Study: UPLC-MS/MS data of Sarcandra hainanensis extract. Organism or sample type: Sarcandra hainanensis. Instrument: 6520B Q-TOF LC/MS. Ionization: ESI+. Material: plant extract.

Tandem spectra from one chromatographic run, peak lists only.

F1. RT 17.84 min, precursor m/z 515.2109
97.0749  0.253
111.0951  0.211
197.0964  0.171
211.0796  0.203
225.0874  0.400
395.1656  0.510
399.1922  0.197
409.1800  0.310
410.1727  0.203
419.1678  0.200
427.1867  0.205
437.1763  1.000
438.1773  0.257
455.1847  0.721
456.1876  0.226
483.1803  0.182
497.1905  0.442
498.2080  0.175

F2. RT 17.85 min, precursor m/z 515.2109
55.0549  0.924
67.0543  0.633
81.0720  1.000
93.0692  0.910
97.0740  0.988
99.0461  0.690
105.0700  0.813
109.0636  0.568
111.0906  0.667
123.0754  0.596
145.0960  0.593
155.0747  0.595
169.0993  0.605
199.0758  0.601
225.1002  0.548
239.0954  0.547
395.1613  0.898
409.1773  0.752

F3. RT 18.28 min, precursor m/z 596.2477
81.0698  0.472
105.0696  0.332
111.0891  0.633
125.1037  0.373
177.0514  0.333
209.0836  0.355
287.0955  0.360
333.1488  0.393
363.1630  0.637
409.1759  0.404
437.1731  0.438
453.1994  0.784
454.2027  0.474
455.1774  0.349
471.2098  0.598
483.1742  0.341
515.2023  1.000
525.1867  0.715

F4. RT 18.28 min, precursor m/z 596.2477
93.0713  0.507
95.0841  0.880
105.0694  1.000
111.0884  0.751
117.0711  0.546
119.0841  0.913
157.1004  0.650
181.0468  0.526
231.1171  0.533
245.1250  0.653
257.1349  0.663
323.1589  0.649
363.1534  0.574
367.1645  0.614
377.1485  0.547
378.1582  0.516
395.1675  0.542
453.1993  0.730

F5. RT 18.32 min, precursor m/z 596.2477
111.0925  0.167
209.0842  0.103
409.1780  0.107
419.1628  0.140
437.1690  0.151
438.1721  0.120
453.2001  0.282
455.1810  0.214
465.1663  0.187
469.2002  0.150
471.2141  0.190
483.1752  0.108
501.1924  0.127
515.2023  1.000
516.2074  0.341
525.1894  0.745
526.1903  0.264
543.2014  0.138

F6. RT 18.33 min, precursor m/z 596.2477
67.0549  0.544
81.0726  0.718
95.0859  0.773
105.0684  1.000
111.0883  0.459
143.0850  0.436
245.1268  0.380
271.1385  0.371
305.1235  0.491
307.1506  0.396
311.1370  0.374
325.1202  0.499
329.1382  0.445
348.1514  0.440
363.1576  0.664
377.1513  0.411
378.1604  0.377
453.2052  0.563

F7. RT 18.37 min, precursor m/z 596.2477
67.0545  0.401
81.0685  0.438
93.0669  0.450
95.0842  1.000
105.0724  0.358
111.0877  0.557
149.0595  0.467
157.0983  0.441
243.1151  0.565
293.1260  0.418
307.1413  0.470
308.1432  0.369
319.1292  0.473
323.1591  0.403
325.1264  0.383
366.1597  0.376
371.1519  0.361
453.2051  0.610

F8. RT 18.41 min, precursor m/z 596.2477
111.0912  0.225
209.0905  0.169
331.1470  0.161
367.1195  0.163
381.1458  0.166
409.1798  0.166
437.1781  0.211
453.1976  0.296
454.1956  0.169
455.1923  0.251
471.2121  0.278
483.1820  0.199
501.1933  0.165
515.2054  1.000
516.2059  0.554
525.1891  0.759
526.1865  0.199
596.2529  0.265

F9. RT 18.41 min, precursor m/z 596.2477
81.0696  0.518
111.0921  0.702
225.0924  0.424
273.1403  0.658
275.1526  0.437
305.1219  0.451
323.1803  0.482
335.1222  0.449
338.1464  0.565
339.1217  0.523
347.1743  0.615
365.1835  0.513
437.1759  0.628
453.2044  0.945
454.2005  0.521
471.2170  0.628
515.2017  1.000
525.1973  0.718

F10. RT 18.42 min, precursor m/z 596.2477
81.0703  0.831
95.0853  0.828
97.0734  0.757
105.0714  0.920
111.0927  1.000
121.0665  0.685
149.0587  0.704
167.0739  0.777
183.0744  0.781
191.0688  0.759
267.1161  0.850
271.1411  0.872
273.1470  0.753
323.1723  0.750
331.1507  0.719
349.1614  0.860
381.1769  0.714
453.2116  0.791

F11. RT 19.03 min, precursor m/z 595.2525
91.0541  0.499
119.0857  0.604
213.0873  0.739
225.0939  0.530
227.0987  0.782
231.1316  0.509
237.0996  0.500
291.1370  0.545
301.1215  0.517
305.1200  0.502
333.1416  0.508
381.1750  0.600
393.1760  1.000
411.1898  0.493
421.1703  0.908
422.1815  0.491
439.1895  0.798
467.1759  0.687

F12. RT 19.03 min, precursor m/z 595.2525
79.0542  0.671
93.0712  0.567
111.0885  1.000
125.1051  0.469
157.0942  0.510
169.0982  0.811
183.1097  0.654
185.1013  0.533
193.0940  0.471
197.0964  0.842
199.1049  0.475
211.1055  0.473
217.0979  0.480
227.0989  0.509
293.1618  0.658
381.1662  0.549
393.1783  0.529
439.1896  0.467

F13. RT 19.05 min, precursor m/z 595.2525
225.0876  0.326
227.1074  0.361
291.1546  0.341
381.1731  0.278
393.1776  0.333
411.1976  0.338
421.1764  0.550
439.1836  0.751
449.1760  0.452
457.1998  0.367
467.1827  0.858
468.1798  0.374
485.1933  0.712
486.1907  0.223
503.2027  0.285
521.2164  1.000
522.2193  0.288
563.2224  0.414

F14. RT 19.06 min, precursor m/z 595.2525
93.0695  0.378
105.0687  0.463
111.0911  0.442
157.1010  0.428
185.0943  0.378
197.0947  0.408
217.0881  0.451
223.0979  0.521
225.0912  0.578
227.1036  0.722
261.1353  0.380
291.1544  0.434
381.1833  0.381
393.1841  0.749
411.1923  0.559
421.1726  0.555
439.1919  1.000
467.1826  0.693

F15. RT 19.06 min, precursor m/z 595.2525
81.0689  0.456
105.0694  1.000
119.0841  0.542
121.0636  0.550
157.1020  0.465
167.0791  0.735
169.0988  0.622
171.0761  0.587
181.0982  0.513
197.0957  0.620
199.1064  0.482
213.0912  0.457
225.0913  0.628
227.0979  0.445
291.1502  0.430
335.1515  0.429
365.1822  0.468
393.1771  0.540

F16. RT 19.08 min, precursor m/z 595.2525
111.0895  0.400
119.0855  0.509
169.0986  0.441
181.0980  0.532
211.1086  0.555
213.0982  0.752
215.0963  0.442
225.0890  0.919
227.1061  0.806
239.1051  0.518
291.1472  0.503
379.1662  0.561
381.1761  0.403
393.1774  0.768
411.1941  0.663
421.1776  0.784
439.1901  1.000
467.1819  0.859

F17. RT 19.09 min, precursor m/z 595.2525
81.0687  0.675
105.0702  0.802
107.0498  0.541
119.0850  0.854
157.0999  0.745
167.0846  0.545
169.0970  0.708
171.0773  0.657
181.0976  0.623
185.0911  0.713
197.0939  0.744
199.0999  0.801
213.0901  1.000
225.0910  0.768
309.1460  0.580
319.1395  0.563
365.1818  0.804
393.1807  0.671

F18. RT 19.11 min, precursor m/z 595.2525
107.0473  0.473
119.0843  0.631
169.0991  0.742
185.0933  0.583
211.1059  0.471
213.0931  0.933
225.0892  0.973
227.1046  0.811
239.1053  0.636
365.1779  0.592
383.1949  0.556
393.1820  0.813
411.1939  0.618
421.1759  0.761
439.1870  0.885
457.1967  0.468
467.1780  1.000
485.1931  0.514

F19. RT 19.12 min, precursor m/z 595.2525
93.0709  0.653
105.0690  0.958
107.0866  0.653
119.0843  0.992
143.0855  0.631
169.0986  0.947
171.0777  1.000
181.0979  0.637
185.0929  0.674
197.0966  0.959
199.1042  0.957
213.0946  0.732
225.0931  0.966
227.1022  0.788
239.1054  0.666
335.1427  0.643
350.1605  0.657
393.1795  0.716

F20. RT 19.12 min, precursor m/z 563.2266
227.0995  0.461
245.1140  1.000
247.1271  0.444
259.1293  0.707
265.1407  0.427
381.1814  0.473
409.1729  0.434
419.1670  0.389
421.1758  0.583
427.1908  0.397
439.1925  0.734
449.1702  0.459
455.1798  0.435
467.1860  0.808
485.1856  0.660
521.2148  0.872
522.2186  0.409
529.2685  0.460

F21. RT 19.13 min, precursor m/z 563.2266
83.0490  0.562
97.0754  0.952
111.0935  0.800
119.0834  0.583
137.0603  0.563
189.0952  0.589
197.0967  0.840
211.0936  0.638
213.0878  0.896
225.0868  0.738
227.1069  0.835
229.1195  1.000
245.1138  0.625
246.1329  0.532
247.1271  0.580
265.1361  0.588
315.1347  0.560
335.1428  0.571

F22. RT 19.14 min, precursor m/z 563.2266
91.0548  0.616
95.0839  0.577
105.0663  0.550
107.0910  0.817
111.0905  1.000
119.0844  0.563
137.0609  0.675
165.0864  0.518
169.0969  0.746
175.0717  0.573
175.1083  0.552
211.0704  0.545
213.0823  0.597
225.0903  0.898
229.1192  0.703
247.1244  0.608
307.1514  0.563
337.1609  0.524

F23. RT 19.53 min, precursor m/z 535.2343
59.0619  0.210
97.0751  0.296
111.0898  0.382
171.1022  0.219
193.0860  0.196
367.1600  0.216
379.1624  0.247
393.1762  0.239
413.1974  0.288
415.1863  0.211
429.2024  0.280
430.2049  0.195
439.1984  0.308
457.2045  0.540
458.1977  0.271
475.2057  1.000
477.2177  0.196
489.2272  0.262

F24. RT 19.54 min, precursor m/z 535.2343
83.0471  0.643
97.0729  0.807
111.0893  0.940
121.0687  0.693
121.1006  0.576
215.1032  0.570
217.1064  0.647
273.1252  0.778
281.1309  0.771
285.1301  0.627
315.1478  0.581
325.1553  0.644
337.1494  0.922
350.1528  0.618
351.1544  0.649
367.1707  0.635
395.1948  0.584
457.1964  1.000

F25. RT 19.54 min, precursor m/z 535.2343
59.0476  0.611
69.0315  0.709
81.0684  0.622
91.0547  0.564
93.0693  1.000
95.0857  0.671
107.0836  0.540
111.0899  0.718
227.1024  0.715
241.0978  0.556
259.1142  0.549
273.1378  0.608
293.1300  0.599
301.1223  0.683
319.1454  0.682
321.1439  0.724
335.1469  0.532
348.1621  0.533

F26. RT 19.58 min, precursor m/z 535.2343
59.0605  0.588
95.0850  0.469
111.0929  1.000
145.0979  0.460
173.1300  0.482
191.1072  0.462
273.1210  0.668
281.1343  0.518
295.1343  0.533
305.1251  0.525
311.1375  0.573
322.1606  0.794
339.1705  0.718
351.1571  0.502
383.1724  0.458
411.1864  0.593
439.1860  0.549
457.1968  0.663

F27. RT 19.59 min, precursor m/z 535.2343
81.0706  0.913
95.0851  0.760
97.0748  0.895
97.0946  0.687
105.0687  0.656
107.0852  1.000
111.0894  0.934
121.0998  0.736
129.0657  0.570
135.0817  0.673
137.0637  0.954
145.1004  0.777
171.0808  0.576
263.1102  0.599
267.1131  0.573
329.1229  0.635
337.1562  0.673
367.1625  0.589

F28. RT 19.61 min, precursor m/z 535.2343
93.0736  0.555
109.0989  0.631
111.0849  1.000
135.0745  0.594
145.0995  0.733
231.1452  0.444
273.1332  0.466
287.1306  0.475
291.1302  0.580
321.1163  0.448
340.1235  0.425
347.1641  0.430
350.1618  0.416
351.1559  0.467
365.1421  0.436
393.1833  0.494
439.1906  0.574
457.1991  0.477

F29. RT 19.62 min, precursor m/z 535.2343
84.0796  0.431
93.0317  0.445
93.0666  0.482
95.0498  0.477
97.0753  0.450
105.0689  0.622
111.0897  0.741
119.0840  1.000
131.0867  0.520
147.1125  0.454
229.1199  0.453
243.1112  0.423
245.1229  0.492
281.1279  0.432
308.1278  0.627
337.1491  0.466
365.1755  0.439
367.1691  0.449

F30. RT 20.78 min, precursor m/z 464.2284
105.0672  0.034
121.0657  0.042
131.0464  0.056
133.0640  0.170
135.0793  0.041
137.0586  1.000
137.1579  0.031
138.0644  0.067
145.0615  0.087
145.0899  0.037
147.0412  0.032
151.0746  0.153
163.0738  0.231
171.0815  0.044
175.0799  0.040
189.0877  0.044
203.1034  0.078
235.1125  0.033

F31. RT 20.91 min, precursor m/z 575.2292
97.0745  0.038
111.0934  0.081
125.1046  0.050
157.0968  0.039
163.0325  0.034
213.0920  0.040
297.1078  1.000
297.2530  0.036
298.1141  0.180
299.1085  0.041
301.1029  0.545
302.1076  0.133
575.2372  0.044

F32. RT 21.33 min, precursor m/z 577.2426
81.0686  0.715
95.0830  0.727
105.0706  0.842
107.0858  0.624
225.0877  0.539
227.1025  0.623
241.0916  0.940
247.1310  0.656
285.1273  0.543
309.1180  0.594
315.1010  0.771
349.1528  0.568
365.1715  0.668
375.1643  0.742
388.1455  0.582
393.1831  0.698
421.1753  1.000
439.1902  0.591

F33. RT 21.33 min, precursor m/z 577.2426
67.0543  0.378
81.0705  0.453
93.0700  0.536
105.0707  1.000
111.0892  0.619
119.0837  0.430
195.0795  0.406
227.1032  0.372
241.0839  0.469
267.1136  0.491
295.1118  0.502
317.1227  0.490
327.1243  0.367
333.1301  0.394
347.1476  0.481
361.1493  0.576
363.1366  0.388
365.1753  0.465

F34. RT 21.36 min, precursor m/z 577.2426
81.0687  0.451
105.0703  0.439
111.0884  0.425
119.0852  0.530
213.0850  0.458
225.0870  0.611
227.1046  0.448
333.1547  0.459
349.1748  0.422
351.1760  0.436
360.1497  0.522
365.1655  0.476
375.1715  0.633
379.1710  0.429
393.1798  1.000
403.1745  0.449
421.1752  0.813
455.2207  0.469

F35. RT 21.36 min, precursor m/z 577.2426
93.0692  0.701
97.0761  0.845
105.0674  1.000
111.0891  0.655
119.0890  0.875
121.0993  0.518
195.0828  0.591
199.0971  0.520
293.1219  0.504
295.1313  0.496
305.1309  0.581
319.1407  0.616
336.1520  0.550
339.1263  0.606
347.1507  0.494
349.1577  0.537
351.1534  0.462
375.1739  0.486

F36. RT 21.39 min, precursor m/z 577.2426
81.0705  0.980
91.0509  0.656
97.0908  0.591
105.0689  0.715
107.0857  0.701
111.0909  0.704
119.0829  1.000
225.0859  0.585
257.1184  0.562
267.1118  0.619
309.1287  0.569
322.1528  0.624
332.1592  0.556
333.1414  0.654
334.1565  0.544
347.1414  0.565
365.1649  0.713
393.1758  0.547

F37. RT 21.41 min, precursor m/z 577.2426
93.0683  0.766
97.0730  1.000
105.0676  0.656
111.0910  0.741
119.0836  0.652
121.0961  0.562
223.0742  0.618
225.0887  0.645
227.0950  0.553
229.1109  0.557
247.1274  0.897
293.1412  0.546
319.1447  0.581
379.1653  0.638
393.1798  0.571
421.1717  0.678
439.2043  0.547
453.1987  0.669

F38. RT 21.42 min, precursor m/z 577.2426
91.0547  0.665
95.0829  0.450
97.0751  0.478
105.0694  0.444
111.0897  1.000
119.0835  0.581
145.0961  0.469
169.0996  0.544
171.1112  0.448
187.1083  0.444
197.0948  0.631
199.1130  0.466
229.1132  0.771
241.0980  0.493
245.1130  0.480
317.1189  0.436
321.1615  0.440
347.1386  0.508

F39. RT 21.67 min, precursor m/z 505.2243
67.0535  0.057
97.0781  0.083
137.0578  0.061
155.0818  0.101
189.0876  0.066
197.0937  0.241
199.1093  0.181
225.0889  0.655
226.0905  0.161
227.1071  0.438
228.1071  0.065
241.0861  0.084
243.1002  1.000
244.1012  0.187
245.1110  0.058
263.1245  0.132
313.1394  0.061
487.2120  0.073

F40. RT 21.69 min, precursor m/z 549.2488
97.0734  0.113
105.0673  0.124
107.0865  0.085
111.0893  0.200
121.0996  0.076
197.0952  0.092
213.0858  0.139
223.0715  0.083
225.0908  1.000
225.1612  0.099
226.0923  0.194
229.1192  0.085
243.0943  0.115
257.1271  0.117
361.1551  0.077
393.1792  0.120
421.1826  0.117
435.1971  0.074

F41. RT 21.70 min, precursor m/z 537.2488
59.0613  0.234
97.0733  0.126
155.0863  0.325
183.0792  1.000
184.0846  0.148
197.0934  0.223
199.1098  0.105
201.0878  0.241
213.0900  0.179
215.1134  0.145
225.0877  0.260
226.0958  0.107
227.1052  0.542
241.1236  0.108
243.1017  0.794
263.1236  0.155
275.1239  0.154
275.1502  0.105

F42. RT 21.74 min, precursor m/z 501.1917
143.0844  0.336
155.0836  0.309
167.0842  0.344
171.0781  0.305
185.0961  0.345
223.0750  1.000
225.0876  0.288
241.0846  0.660
332.1493  0.300
345.1586  0.309
347.1601  0.299
349.1544  0.397
363.1703  0.435
373.1557  0.324
391.1679  0.841
409.1744  0.416
419.1597  0.285
437.1704  0.376

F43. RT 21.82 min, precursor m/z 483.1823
143.0847  0.417
155.0816  0.257
167.0831  0.328
211.0730  0.327
223.0789  0.911
241.0867  0.913
283.1116  0.332
333.1605  0.254
345.1607  0.284
347.1563  0.274
348.1496  0.303
349.1541  0.335
361.1549  0.314
363.1713  0.477
391.1711  1.000
409.1738  0.408
419.1700  0.260
437.1718  0.732

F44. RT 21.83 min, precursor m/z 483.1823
143.0821  0.398
155.0852  0.302
167.0846  0.534
169.0632  0.328
193.0975  0.286
195.0806  0.446
221.0923  0.360
223.0742  1.000
241.0926  0.321
330.1360  0.486
331.1426  0.289
334.1310  0.277
346.1379  0.440
348.1512  0.428
349.1520  0.327
363.1656  0.413
373.1514  0.288
391.1661  0.563

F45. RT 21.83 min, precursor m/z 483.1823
143.0841  0.719
155.0861  0.364
167.0820  0.817
171.0809  0.308
183.0763  0.310
191.0851  0.336
195.0786  1.000
199.0776  0.320
209.0935  0.345
223.0765  0.753
283.1087  0.354
291.1166  0.304
330.1371  0.492
331.1416  0.373
333.1290  0.503
334.1321  0.345
346.1351  0.522
348.1507  0.325

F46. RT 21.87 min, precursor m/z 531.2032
97.0748  0.407
111.0894  0.513
119.0799  0.231
213.0929  0.296
223.0734  0.561
229.1218  0.420
241.0844  0.421
247.1315  0.550
363.1669  0.371
373.1482  0.251
391.1658  0.583
409.1737  0.547
427.1785  0.318
435.1530  0.231
437.1726  0.455
453.1698  1.000
454.1642  0.267
471.1777  0.383

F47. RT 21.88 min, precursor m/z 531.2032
59.0611  0.386
97.0755  0.750
105.0703  0.474
111.0899  0.841
125.0983  0.416
143.0818  0.442
155.0814  0.417
171.0817  0.397
185.0922  0.519
199.0745  0.448
223.0751  1.000
225.0868  0.563
229.1211  0.932
348.1444  0.473
349.1522  0.406
363.1701  0.438
391.1684  0.506
453.1695  0.651

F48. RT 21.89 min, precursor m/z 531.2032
55.0573  0.333
97.0770  1.000
105.0667  0.388
111.0891  0.495
119.0820  0.350
143.0847  0.576
145.0980  0.365
147.0444  0.332
155.0865  0.370
157.0985  0.363
179.0854  0.333
193.0970  0.345
195.0889  0.416
197.0962  0.377
209.0936  0.373
223.0746  0.821
229.1174  0.491
333.1283  0.334

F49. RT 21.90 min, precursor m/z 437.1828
67.0541  0.422
81.0659  0.444
91.0560  0.619
95.0876  0.550
97.0756  0.573
97.0979  0.538
99.0406  0.360
105.0680  0.979
109.1021  0.726
111.0928  1.000
119.0880  0.561
123.1135  0.459
133.0961  0.388
137.0202  0.382
150.9973  0.436
153.0916  0.424
159.1167  0.366
201.0803  0.426

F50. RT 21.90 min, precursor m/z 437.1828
55.0557  0.990
67.0531  0.553
69.0323  0.540
79.0542  0.588
81.0686  0.893
91.0494  0.649
97.0756  0.682
105.0670  1.000
107.0861  0.563
119.0843  0.785
121.1030  0.501
125.0965  0.603
131.0833  0.530
135.0809  0.471
137.0594  0.499
143.0865  0.793
145.0975  0.902
157.0544  0.493

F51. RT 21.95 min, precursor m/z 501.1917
69.0709  0.454
97.0826  0.486
111.0926  0.671
143.0829  1.000
145.0993  0.436
155.0863  0.506
169.0962  0.427
171.0799  0.444
185.0926  0.468
193.0952  0.423
195.0806  0.554
199.1082  0.796
221.1174  0.401
223.0737  0.945
241.0841  0.499
346.1261  0.446
363.1628  0.438
391.1623  0.572

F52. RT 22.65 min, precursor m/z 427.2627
55.0562  0.238
59.0642  0.338
83.0865  0.242
92.9710  0.195
93.0680  0.193
95.0516  0.228
95.0846  0.307
97.0741  0.293
107.0838  0.341
111.0879  0.276
119.0836  0.280
121.1017  0.283
125.0980  0.238
145.0969  0.236
147.1150  0.367
193.0742  0.215
211.1237  0.205
427.2617  1.000

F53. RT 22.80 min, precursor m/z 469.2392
95.0815  0.029
97.0723  0.052
98.9803  0.028
107.0860  0.040
111.0800  0.064
125.0950  0.030
148.1152  0.027
163.1128  0.034
171.1193  0.029
189.0844  0.027
203.0713  0.031
211.1000  0.032
217.1135  0.029
225.1046  0.031
231.1471  0.034
281.1300  0.031
407.2206  0.030
469.2361  1.000

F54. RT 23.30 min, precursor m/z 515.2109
97.0764  0.941
105.0684  0.602
111.0905  1.000
119.0856  0.656
131.0851  0.929
145.0993  0.452
155.0896  0.488
189.0869  0.436
197.0934  0.471
207.0780  0.389
223.0725  0.487
225.0942  0.550
229.1207  0.418
239.0643  0.681
320.1323  0.403
345.1599  0.460
375.1570  0.402
391.1703  0.706

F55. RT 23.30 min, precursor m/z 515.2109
77.0375  0.439
91.0530  0.657
93.0690  0.700
97.0755  0.659
105.0695  0.775
119.0836  1.000
121.1001  0.608
131.0828  0.938
143.0837  0.808
145.1000  0.464
147.1161  0.460
155.0844  0.852
157.0955  0.470
179.0872  0.443
225.0898  0.531
229.1051  0.486
231.1113  0.474
333.1245  0.453

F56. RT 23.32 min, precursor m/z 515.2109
105.0683  0.623
107.0851  0.631
119.0862  0.813
131.0822  1.000
143.0806  0.599
155.0818  0.555
197.0893  0.466
213.0892  0.493
223.0731  0.600
225.0932  0.884
239.0737  0.501
320.1467  0.529
331.1386  0.769
363.1642  0.562
391.1683  0.457
401.1493  0.525
419.1581  0.620
437.1723  0.525

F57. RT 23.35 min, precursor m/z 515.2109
91.0549  0.402
93.0697  0.458
105.0690  0.818
119.0843  0.680
131.0845  1.000
143.0827  0.577
155.0841  0.573
211.0743  0.404
225.0924  0.544
239.0730  0.772
317.1159  0.417
321.1467  0.414
345.1492  0.409
363.1708  0.661
373.1495  0.414
391.1642  0.835
419.1640  0.453
437.1713  0.452

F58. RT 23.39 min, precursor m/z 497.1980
93.0672  0.596
95.0846  0.548
97.0763  0.530
105.0701  0.675
111.0885  0.735
119.0816  0.899
125.1016  0.555
133.1028  0.539
147.1145  0.529
155.0837  0.513
189.0906  0.634
225.0882  0.816
347.1615  0.611
373.1451  0.608
376.1447  0.598
391.1633  1.000
420.1571  0.521
437.1693  0.810

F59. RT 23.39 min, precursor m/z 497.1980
93.0676  0.760
95.0849  0.735
97.0746  1.000
98.9844  0.728
105.0697  0.889
111.0882  0.579
119.0843  0.801
121.0977  0.915
123.0805  0.564
129.0695  0.669
169.0968  0.559
197.0958  0.611
225.0882  0.870
307.1450  0.596
321.1615  0.718
333.1183  0.737
333.1644  0.677
376.1441  0.584

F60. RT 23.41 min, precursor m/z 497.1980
81.0701  0.556
95.0858  0.583
97.0750  1.000
105.0669  0.783
111.0881  0.688
145.1017  0.592
159.1159  0.613
223.0755  0.787
225.0982  0.854
320.1513  0.608
343.1007  0.670
363.1562  0.717
365.1813  0.644
373.1565  0.767
377.1402  0.540
391.1697  0.641
419.1599  0.857
437.1741  0.773

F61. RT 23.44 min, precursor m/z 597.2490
83.0497  0.287
111.0888  0.208
223.0741  0.313
271.0932  0.176
391.1631  0.179
405.1281  0.188
419.1659  0.312
437.1697  0.507
438.1777  0.234
447.1543  0.309
465.1681  1.000
466.1660  0.238
469.1953  0.172
479.1726  0.163
497.1916  0.187
565.2174  0.390
566.2137  0.158
579.2327  0.184

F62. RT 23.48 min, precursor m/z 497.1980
81.0718  0.440
85.0628  0.482
91.0535  0.519
93.0703  0.451
97.0762  0.832
98.9845  0.496
105.0648  0.765
107.0878  0.617
111.0855  0.543
119.0845  0.513
131.0822  0.456
145.1005  1.000
155.0857  0.590
169.0990  0.450
211.0762  0.470
225.0898  0.622
319.1368  0.464
347.1234  0.451

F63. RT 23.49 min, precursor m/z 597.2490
83.0502  0.736
97.0732  0.520
105.0664  0.349
111.0887  0.601
223.0713  1.000
271.0938  0.375
363.1757  0.451
365.1751  0.373
373.1562  0.323
377.1322  0.336
391.1656  0.708
393.1741  0.394
401.1570  0.326
419.1661  0.537
437.1786  0.740
447.1580  0.392
451.1699  0.354
465.1655  0.603

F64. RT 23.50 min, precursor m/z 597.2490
55.0543  0.732
83.0486  0.585
93.0721  0.396
111.0894  0.981
119.0839  0.567
125.1039  0.372
223.0755  1.000
225.0887  0.608
241.0863  0.602
289.1161  0.349
293.1258  0.428
331.1346  0.358
334.1467  0.391
347.1264  0.350
350.1349  0.400
361.1283  0.496
391.1666  0.408
437.1699  0.568

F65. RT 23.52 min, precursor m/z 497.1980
59.0617  0.641
81.0718  0.648
83.0839  0.514
93.0731  0.549
97.0734  1.000
98.9830  0.491
105.0681  0.742
111.0871  0.580
131.0836  0.667
135.1075  0.528
149.1000  0.606
195.1182  0.559
210.0986  0.478
229.1182  0.632
237.0858  0.513
263.1522  0.511
391.1610  0.562
437.1696  0.470

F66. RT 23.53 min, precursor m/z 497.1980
79.0541  0.540
83.0501  0.494
91.0558  0.481
93.0688  0.812
95.0499  0.463
97.0723  1.000
98.9838  0.705
109.0988  0.487
111.0882  0.556
119.0829  0.511
125.0957  0.546
137.0971  0.609
145.0947  0.873
155.0863  0.524
161.1261  0.470
175.1053  0.947
323.1390  0.542
387.1241  0.511

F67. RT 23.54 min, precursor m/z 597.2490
83.0492  0.648
97.0765  0.659
111.0916  0.855
137.0544  0.385
223.0684  0.736
241.0809  0.392
245.0775  0.422
360.1559  0.398
363.1633  0.397
364.1816  0.409
375.1682  0.414
391.1709  0.854
404.1362  0.401
409.1756  0.379
419.1659  0.668
437.1702  1.000
438.1550  0.388
465.1721  0.462

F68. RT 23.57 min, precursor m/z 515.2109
79.0515  0.484
81.0687  0.511
91.0542  0.513
93.0705  0.528
95.0832  0.956
97.0715  0.553
111.0893  0.891
119.0859  0.824
129.0682  0.497
131.0849  1.000
133.0998  0.480
135.0755  0.487
145.0993  0.524
155.0812  0.597
159.1136  0.791
169.0986  0.539
225.0863  0.482
239.0681  0.658

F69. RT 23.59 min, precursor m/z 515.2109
97.0756  0.635
111.0920  0.916
131.0903  0.610
133.1006  0.652
223.0673  0.396
225.0896  0.926
247.1345  0.539
363.1543  0.639
375.1741  0.443
391.1682  1.000
419.1593  0.859
437.1694  0.703
438.1689  0.545
439.1756  0.422
447.1562  0.415
448.1459  0.454
465.1715  0.829
483.1743  0.474

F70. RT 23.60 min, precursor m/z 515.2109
97.0738  0.959
105.0694  0.569
107.0847  0.562
119.0840  0.409
131.0886  1.000
133.0984  0.557
155.0824  0.514
157.1013  0.413
173.1302  0.386
175.1055  0.442
183.0782  0.442
185.0871  0.470
197.0907  0.588
225.0907  0.393
241.0806  0.411
335.1700  0.395
373.1566  0.428
391.1609  0.431

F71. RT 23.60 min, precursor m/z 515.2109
67.0538  0.601
81.0709  0.683
93.0721  0.553
95.0832  0.807
97.0734  0.816
105.0678  0.525
107.0825  1.000
109.0602  0.816
109.0987  0.558
111.0440  0.618
111.0925  0.958
117.0711  0.565
119.0848  0.708
131.0826  0.533
133.1006  0.854
143.0819  0.523
195.0770  0.568
229.1276  0.529

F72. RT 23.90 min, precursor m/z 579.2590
97.0789  0.472
111.0882  0.894
169.0958  0.679
171.1060  0.526
181.1004  0.481
185.0985  0.519
213.1026  0.693
215.1052  0.817
227.0999  0.563
229.1167  0.675
241.1126  0.544
247.1337  1.000
249.1413  0.481
367.1849  0.514
413.2086  0.472
441.2091  0.705
469.1990  0.889
505.2191  0.577

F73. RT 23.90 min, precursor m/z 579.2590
81.0714  0.630
95.0872  0.549
105.0693  1.000
111.0923  0.735
121.0625  0.695
143.0845  0.466
157.0980  0.484
169.1017  0.838
171.1022  0.516
181.0937  0.438
183.1118  0.523
199.1099  0.453
213.0877  0.498
227.1041  0.817
241.1105  0.538
247.1287  0.561
325.1574  0.431
395.1949  0.440

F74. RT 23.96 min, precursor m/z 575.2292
105.0688  0.239
143.0814  0.192
155.0830  0.322
167.0809  0.270
209.0953  0.208
213.0922  0.192
223.0732  1.000
224.0766  0.198
333.1259  0.199
335.1473  0.184
348.1448  0.191
349.1498  0.241
363.1689  0.302
373.1532  0.364
391.1697  0.348
409.1732  0.195
419.1602  0.246
437.1680  0.256
